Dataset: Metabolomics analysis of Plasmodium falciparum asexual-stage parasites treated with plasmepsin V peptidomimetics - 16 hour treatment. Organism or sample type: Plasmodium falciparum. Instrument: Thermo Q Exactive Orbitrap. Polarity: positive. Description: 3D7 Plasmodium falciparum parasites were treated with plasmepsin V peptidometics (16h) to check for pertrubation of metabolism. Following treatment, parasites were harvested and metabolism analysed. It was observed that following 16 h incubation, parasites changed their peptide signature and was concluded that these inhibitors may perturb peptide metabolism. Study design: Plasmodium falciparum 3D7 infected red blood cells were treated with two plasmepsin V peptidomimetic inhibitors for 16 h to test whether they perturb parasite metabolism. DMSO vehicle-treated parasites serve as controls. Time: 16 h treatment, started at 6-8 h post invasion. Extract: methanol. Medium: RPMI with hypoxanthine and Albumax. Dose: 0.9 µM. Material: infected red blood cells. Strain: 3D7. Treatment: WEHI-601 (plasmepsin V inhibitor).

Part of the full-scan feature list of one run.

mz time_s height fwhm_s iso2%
767.540 230 6.4e5 30 -
796.584 230 5.7e5 16 -
743.536 230 5.1e5 24 -
768.548 230 1.3e6 20 -
796.616 230 7.3e5 31 -
787.602 231 1.2e7 21 -
718.534 231 2.7e6 26 -
774.597 231 2.7e6 27 -
772.578 231 1.4e6 22 -
748.578 231 8.4e5 23 -
742.581 231 4.7e5 9 -
87.063 231 4.4e5 12 -
89.842 231 4.3e5 9 -
758.567 232 4.0e7 25 -
784.582 232 1.7e7 23 -
783.570 232 7.7e6 22 -
766.525 232 1.5e6 9 -
716.518 232 1.2e6 27 -
753.560 232 1.0e6 19 -
87.176 232 9.0e5 22 -
778.574 232 8.9e5 17 -
769.597 232 5.5e5 21 -
738.504 232 5.4e5 30 -
745.598 232 4.4e5 11 -
805.553 232 4.3e5 16 -
792.587 232 4.3e5 5 -
780.547 233 3.8e6 31 -
807.570 233 2.9e6 21 -
744.547 233 1.1e6 26 -
741.523 233 1.1e6 25 -
770.560 233 6.0e5 17 -
728.559 233 4.9e5 14 -
760.582 234 6.1e7 26 15
734.567 234 1.1e7 28 12
756.550 234 2.3e6 24 -
790.621 234 2.3e6 25 -
746.559 234 1.8e6 27 -
719.536 234 1.4e6 21 20
87.400 234 1.4e6 22 -
742.535 234 1.3e6 27 -
777.558 234 4.5e5 16 -
732.551 235 3.1e6 25 -
706.536 235 9.6e5 18 -
812.672 235 6.7e5 16 -
660.233 235 5.8e5 6 -
636.599 235 5.4e5 5 -
725.530 235 4.6e5 16 -
666.420 236 5.8e5 5 -
745.551 236 5.5e5 20 -
661.196 237 6.1e5 5 -
736.086 237 5.3e5 5 -
813.682 238 6.1e6 55 -
705.220 238 6.9e5 15 -
618.991 238 6.7e5 7 -
662.718 238 6.2e5 5 -
628.489 238 4.9e5 5 -
627.496 238 4.6e5 11 -
798.598 238 4.3e5 15 -
645.608 239 7.6e5 21 -
764.600 239 5.8e5 19 -
791.626 239 5.2e5 11 -
680.926 239 4.3e5 13 -
627.898 240 6.1e5 12 -
669.795 240 6.0e5 6 -
670.866 240 5.7e5 9 -
646.740 240 5.6e5 5 -
618.790 240 5.5e5 16 -
724.897 240 5.0e5 4 -
616.298 240 4.6e5 7 -
689.333 240 8.8e5 17 -
685.653 240 8.6e5 18 -
663.117 240 8.3e5 18 -
636.900 240 7.3e5 5 -
754.573 240 4.8e5 22 -
660.417 240 4.8e5 5 -
754.136 240 4.5e5 5 -
811.667 241 1.8e6 43 -
671.623 241 1.1e6 22 -
685.539 241 9.6e5 7 -
684.830 241 9.5e5 6 -
695.436 241 7.7e5 15 -
689.233 241 7.1e5 19 -
624.395 241 6.2e5 14 -
690.432 241 6.0e5 7 -
714.891 241 5.7e5 22 -
648.318 241 5.1e5 7 -
734.794 241 4.9e5 17 -
769.479 241 4.9e5 12 -
420.331 241 4.7e5 18 -
739.797 241 4.6e5 6 -
698.239 241 4.6e5 20 -
332.279 242 5.6e6 19 -
731.605 242 1.3e6 37 -
658.415 242 1.2e6 9 -
191.179 242 1.2e6 17 -
656.414 242 1.1e6 6 -
730.587 242 8.9e5 19 -
636.701 242 8.8e5 14 -
651.299 242 8.1e5 11 -
628.304 242 7.9e5 5 -
680.328 242 7.7e5 5 -
744.353 242 7.5e5 8 -
666.310 242 6.8e5 10 -
631.898 242 6.7e5 13 -
644.404 242 5.6e5 10 -
279.159 242 5.0e5 22 -
729.459 242 4.8e5 6 -
135.116 242 4.4e5 5 -
654.112 243 1.3e6 20 -
661.192 243 9.5e5 5 -
690.550 243 8.9e5 16 -
675.759 243 8.5e5 7 -
646.406 243 8.2e5 13 -
646.519 243 7.4e5 19 -
675.869 243 7.3e5 9 -
676.426 243 7.3e5 6 -
690.323 243 6.7e5 5 -
710.000 243 6.6e5 19 -
675.644 243 6.4e5 9 -
653.912 243 6.2e5 17 -
656.305 243 6.1e5 4 -
693.733 243 6.1e5 13 -
680.984 243 5.8e5 16 -
689.435 243 5.7e5 11 -
640.588 243 4.9e5 22 -
656.861 243 4.4e5 12 -
641.302 243 4.4e5 21 -
376.305 244 3.6e6 18 -
654.311 244 1.1e6 11 -
640.905 244 1.1e6 8 -
654.213 244 9.6e5 15 -
666.086 244 9.4e5 11 -
641.003 244 8.7e5 13 -
700.326 244 7.9e5 5 -
636.307 244 7.8e5 8 -
695.214 244 7.5e5 11 -
680.875 244 6.9e5 8 -
623.493 244 6.6e5 14 -
689.555 244 5.7e5 9 -
744.465 244 5.5e5 15 -
636.800 244 5.2e5 12 -
640.495 244 5.2e5 15 -
757.974 244 4.6e5 7 -
749.246 244 4.6e5 6 -
654.412 245 1.3e6 6 -
658.615 245 1.1e6 18 -
684.929 245 8.5e5 16 -
632.492 245 7.4e5 13 -
752.467 245 6.7e5 8 -
710.113 245 6.5e5 10 -
689.631 245 6.5e5 5 -
735.961 245 6.4e5 8 -
671.422 245 6.0e5 9 -
739.574 245 6.0e5 17 -
648.772 245 5.8e5 8 -
652.321 245 5.8e5 4 -
297.242 245 5.5e5 17 -
651.522 245 5.5e5 15 -
769.101 245 5.4e5 10 -
734.352 245 5.4e5 10 -
658.314 245 5.2e5 12 -
680.823 245 5.1e5 8 -
774.483 245 5.0e5 5 -
684.728 245 5.0e5 16 -
667.420 246 1.1e6 11 -
676.325 246 9.3e5 13 -
636.601 246 9.1e5 14 -
685.330 246 8.8e5 11 -
651.410 246 7.4e5 11 -
671.523 246 7.4e5 6 -
685.876 246 7.2e5 11 -
700.104 246 6.9e5 6 -
650.111 246 6.8e5 12 -
627.596 246 6.7e5 21 -
665.975 246 6.6e5 9 -
705.109 246 5.9e5 18 -
628.215 246 5.8e5 12 -
656.190 246 5.5e5 17 -
698.340 246 5.3e5 17 -
627.995 246 5.2e5 13 -
644.315 246 5.0e5 7 -
641.960 246 4.9e5 5 -
824.390 246 4.8e5 9 -
715.115 246 4.6e5 20 -
680.523 247 1.5e6 17 -
671.822 247 1.1e6 15 -
785.651 247 9.2e5 48 -
632.099 247 8.9e5 11 -
685.029 247 8.4e5 18 -
641.104 247 8.2e5 15 -
695.659 247 8.1e5 14 -
676.027 247 8.0e5 14 -
645.104 247 8.0e5 9 -
663.018 247 7.9e5 12 -
670.978 247 7.2e5 17 -
667.621 247 7.2e5 15 -
685.231 247 7.0e5 14 -
693.934 247 7.0e5 6 -
618.891 247 6.8e5 15 -
802.250 247 6.3e5 7 -
631.999 247 6.0e5 16 -
707.044 247 6.0e5 12 -
645.508 247 6.0e5 22 -
729.681 247 5.9e5 14 -
676.093 247 5.9e5 8 -
670.754 247 5.4e5 20 -
661.082 247 5.4e5 20 -
729.791 247 5.2e5 11 -
648.680 247 5.0e5 6 -
645.906 247 4.9e5 5 -
829.891 247 4.6e5 11 -
631.843 247 4.3e5 17 -
701.557 248 1.2e6 32 -
632.302 248 1.2e6 7 -
645.307 248 1.1e6 13 -
645.205 248 1.1e6 18 -
658.716 248 1.0e6 13 -
680.628 248 1.0e6 18 -
671.722 248 9.5e5 17 -
667.319 248 9.4e5 15 -
711.425 248 9.2e5 26 -
650.010 248 8.0e5 21 -
729.588 248 7.2e5 28 -
680.427 248 7.1e5 9 -
739.687 248 6.7e5 9 -
667.718 248 5.9e5 13 -
818.636 248 5.8e5 13 -
785.738 248 5.7e5 7 -
628.396 248 5.4e5 12 -
702.740 248 5.3e5 14 -
652.413 248 5.2e5 12 -
675.978 248 4.6e5 7 -
739.241 248 4.6e5 6 -
614.388 248 4.6e5 7 -
636.218 248 4.2e5 13 -
649.909 249 1.2e6 15 -
658.513 249 1.2e6 11 -
667.519 249 1.2e6 11 -
649.809 249 1.1e6 7 -
693.535 249 8.4e5 9 -
710.223 249 7.8e5 8 -
640.804 249 7.2e5 23 -
780.237 249 6.7e5 6 -
628.302 249 5.8e5 7 -
749.584 249 4.9e5 22 -
741.712 249 4.6e5 5 -
659.014 249 4.4e5 10 -
662.917 250 1.3e6 10 -
636.502 250 1.2e6 22 -
675.542 250 1.1e6 31 -
734.681 250 7.5e5 16 -
628.488 250 6.7e5 6 -
700.216 250 6.5e5 15 -
644.497 250 6.3e5 6 -
640.703 250 6.2e5 10 -
640.313 250 5.7e5 10 -
695.322 250 5.4e5 6 -
791.243 250 5.3e5 8 -
623.294 250 5.1e5 18 -
649.709 251 9.3e5 13 -
654.012 251 9.0e5 17 -
724.787 251 7.9e5 12 -
702.557 251 6.0e5 22 -
640.403 251 6.0e5 14 -
662.716 251 5.8e5 6 -
649.510 251 5.4e5 15 -
648.226 251 4.9e5 16 -
710.333 251 4.8e5 17 -
656.523 251 4.6e5 6 -
665.862 251 4.5e5 6 -
703.573 251 7.9e6 38 14
710.421 251 1.9e6 28 -
667.219 251 9.3e5 16 -
676.227 251 8.9e5 19 -
667.120 251 8.8e5 7 -
627.795 251 7.2e5 8 -
732.609 251 5.4e5 28 -
698.038 251 5.4e5 6 -
632.397 252 1.1e6 6 -
685.765 252 7.5e5 17 -
644.408 252 7.5e5 6 -
632.201 252 5.9e5 17 -
656.504 252 5.3e5 12 -
641.513 252 5.3e5 21 -
646.627 252 4.9e5 12 -
663.318 252 4.8e5 11 -
685.536 252 4.4e5 15 -
719.895 253 5.3e5 12 -
652.503 253 4.8e5 9 -
636.402 254 9.7e5 6 -
649.808 254 8.8e5 5 -
649.613 254 5.9e5 8 -
641.738 254 4.6e5 9 -
700.549 254 4.3e5 12 -
726.555 255 6.2e5 42 -
816.701 256 9.0e5 147 -
282.279 256 7.4e5 33 -
705.331 256 4.7e5 16 -
676.129 257 6.5e5 11 -
339.344 258 8.9e5 52 -
627.697 259 5.8e5 5 -
427.360 260 7.5e5 18 -
338.341 261 3.2e6 55 -
428.373 261 2.4e6 19 -
742.530 261 5.2e5 16 -
546.353 262 1.3e6 16 -
725.556 262 1.2e6 35 -
632.848 262 4.6e5 6 -
228.195 263 1.1e6 18 -
424.341 263 4.4e5 13 -
414.357 263 4.3e5 17 -
426.357 263 2.5e6 18 -
254.102 263 5.2e5 10 -
429.375 264 9.0e5 21 -
510.355 264 5.4e5 17 -
524.370 265 6.0e6 16 7
522.355 265 3.0e6 15 -
400.341 265 2.9e6 17 5
815.696 265 2.2e6 146 -
244.190 265 1.4e6 7 -
194.081 265 9.0e5 9 -
480.344 265 8.1e5 12 -
544.337 265 7.5e5 16 -
226.180 265 5.0e5 8 -
496.339 266 7.7e6 12 6
518.321 266 1.7e6 13 -
787.667 266 1.3e6 79 -
520.339 266 1.2e6 13 -
466.328 266 7.4e5 15 -
835.666 267 7.3e5 30 -
315.133 270 6.6e5 9 -
333.144 271 7.2e5 9 -
837.680 276 4.3e5 29 -
679.509 277 7.6e6 6 9
701.492 277 2.1e6 6 6
696.536 277 1.1e6 6 7
276.727 277 7.4e5 6 -
166.086 277 4.7e5 36 -
256.117 277 4.7e5 5 -
453.343 278 4.0e7 5 5
340.259 278 2.7e7 6 -
470.369 278 7.7e6 5 5
351.250 278 4.9e6 6 -
242.102 278 2.3e6 5 -
362.240 278 7.0e5 6 -
413.287 278 6.7e5 5 -
375.155 278 5.1e5 5 -
766.530 278 4.9e5 17 -
475.325 279 9.7e6 5 4
373.232 279 3.7e6 4 -
361.139 279 2.7e6 4 -
217.107 279 1.4e6 4 -
393.165 279 1.3e6 4 -
257.099 279 1.1e6 4 -
252.144 279 1.1e6 4 -
300.203 279 9.6e5 4 -
235.117 279 9.0e5 4 -
258.096 279 8.2e5 4 -
599.400 279 6.9e5 4 -
530.281 279 5.7e5 3 -
198.076 279 5.5e5 13 -
481.683 279 5.1e5 3 -
244.117 279 4.9e5 4 -
395.214 279 4.9e5 3 -
227.175 280 1.7e7 13 1
462.348 280 1.1e6 5 -
212.095 282 5.1e6 61 -
249.157 282 7.2e5 12 -
349.264 283 1.8e6 12 -
234.077 283 1.1e6 41 -
446.845 285 4.8e5 176 -
380.874 289 6.3e5 149 -
548.865 289 4.4e5 176 -
526.883 291 8.1e5 173 -
380.900 291 7.7e5 166 -
168.946 292 2.9e6 170 -
252.928 294 5.5e5 164 -
318.899 297 1.2e6 165 -
296.918 298 1.2e6 162 -
369.351 304 5.1e5 18 -
234.917 305 2.7e6 167 -
340.881 305 1.1e6 155 -
464.882 305 5.2e5 164 -
402.882 308 4.9e5 173 -
128.953 312 8.0e6 177 -
274.910 313 1.6e6 164 -
149.023 452 6.7e5 10 -
195.065 453 4.5e5 4 -
524.370 454 4.7e5 8 -
496.340 455 8.1e5 6 -
581.289 455 4.4e5 6 -
453.343 456 2.6e8 5 5
475.324 456 7.9e7 5 5
470.369 456 5.4e7 5 5
723.473 456 1.5e6 5 -
497.307 456 1.3e6 4 -
785.473 456 1.1e6 5 -
515.316 456 6.2e5 4 -
679.509 457 1.1e8 5 11
227.175 457 7.7e7 5 1
